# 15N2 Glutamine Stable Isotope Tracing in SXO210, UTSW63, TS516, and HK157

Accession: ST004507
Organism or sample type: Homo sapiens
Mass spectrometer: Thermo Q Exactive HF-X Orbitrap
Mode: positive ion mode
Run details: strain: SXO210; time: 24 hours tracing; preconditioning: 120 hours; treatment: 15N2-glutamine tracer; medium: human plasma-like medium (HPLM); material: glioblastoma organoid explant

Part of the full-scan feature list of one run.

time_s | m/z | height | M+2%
549 | 112.050 | 1.9e5 | -
549 | 212.089 | 1.8e5 | -
549 | 122.078 | 9.9e4 | -
549 | 409.951 | 9.3e4 | -
549 | 325.055 | 8.7e4 | -
549 | 188.031 | 8.0e4 | -
549 | 491.032 | 7.7e4 | -
549 | 270.963 | 7.6e4 | -
549 | 215.093 | 6.1e4 | -
549 | 142.086 | 4.5e4 | -
550 | 148.060 | 8.5e5 | -
550 | 349.016 | 7.9e5 | -
550 | 98.984 | 6.5e5 | -
550 | 331.053 | 6.2e5 | -
550 | 371.996 | 6.2e5 | -
550 | 230.942 | 2.4e5 | -
550 | 608.085 | 2.1e5 | -
550 | 171.005 | 1.7e5 | -
550 | 180.086 | 1.5e5 | -
550 | 520.011 | 1.4e5 | -
550 | 160.060 | 1.4e5 | -
550 | 620.098 | 1.4e5 | -
550 | 207.017 | 1.2e5 | -
550 | 194.084 | 1.2e5 | -
550 | 447.065 | 1.1e5 | -
550 | 218.008 | 9.8e4 | -
550 | 400.939 | 7.8e4 | -
550 | 208.117 | 7.4e4 | -
550 | 760.583 | 7.4e4 | -
550 | 405.008 | 7.3e4 | -
550 | 563.974 | 7.2e4 | -
550 | 205.984 | 6.9e4 | -
550 | 107.089 | 6.6e4 | -
550 | 300.469 | 5.8e4 | -
550 | 118.062 | 5.3e4 | -
550 | 78.769 | 4.8e4 | -
550 | 86.071 | 4.2e4 | -
551 | 214.968 | 3.1e5 | -
551 | 351.011 | 2.3e5 | -
551 | 541.993 | 1.1e5 | -
551 | 128.070 | 1.0e5 | -
551 | 122.072 | 9.3e4 | -
551 | 306.024 | 9.2e4 | -
551 | 126.055 | 9.2e4 | -
551 | 384.965 | 8.3e4 | -
551 | 370.998 | 7.5e4 | -
551 | 246.916 | 6.3e4 | -
551 | 252.924 | 6.0e4 | -
551 | 168.068 | 5.9e4 | -
551 | 212.119 | 5.7e4 | -
551 | 122.093 | 5.3e4 | -
551 | 501.040 | 4.7e4 | -
551 | 448.062 | 4.5e4 | -
551 | 353.009 | 4.0e4 | -
552 | 204.086 | 1.9e5 | -
552 | 177.086 | 1.5e5 | -
552 | 96.044 | 9.9e4 | -
552 | 192.987 | 9.6e4 | -
552 | 139.050 | 8.5e4 | -
552 | 308.919 | 6.3e4 | -
553 | 138.054 | 1.2e5 | -
553 | 630.068 | 1.2e5 | -
553 | 205.082 | 8.5e4 | -
553 | 213.093 | 7.9e4 | -
553 | 426.989 | 6.2e4 | -
553 | 338.075 | 6.1e4 | -
553 | 889.097 | 5.5e4 | -
554 | 212.100 | 2.8e5 | -
554 | 291.153 | 2.7e5 | -
554 | 212.105 | 8.3e4 | -
554 | 304.299 | 6.9e4 | -
554 | 249.122 | 4.9e4 | -
554 | 185.091 | 4.6e4 | -
554 | 314.145 | 4.0e4 | -
556 | 124.087 | 6.2e5 | -
556 | 212.100 | 2.9e5 | -
556 | 111.091 | 6.1e4 | -
556 | 352.054 | 4.0e4 | -
557 | 74.060 | 7.1e5 | -
557 | 212.087 | 1.8e5 | -
557 | 156.072 | 1.1e5 | -
557 | 105.074 | 6.6e4 | -
557 | 119.126 | 6.5e4 | -
557 | 189.073 | 5.9e4 | -
557 | 231.025 | 5.9e4 | -
557 | 198.123 | 5.5e4 | -
557 | 228.089 | 4.6e4 | -
557 | 239.138 | 4.3e4 | -
557 | 248.052 | 4.1e4 | -
558 | 225.203 | 1.5e5 | -
558 | 253.007 | 1.1e5 | -
558 | 299.060 | 5.6e4 | -
558 | 338.882 | 4.5e4 | -
559 | 428.034 | 2.8e5 | -
559 | 85.041 | 1.7e5 | -
559 | 137.045 | 1.7e5 | -
559 | 349.053 | 1.3e5 | -
559 | 274.989 | 6.6e4 | -
559 | 371.035 | 5.9e4 | -
559 | 136.096 | 4.7e4 | -
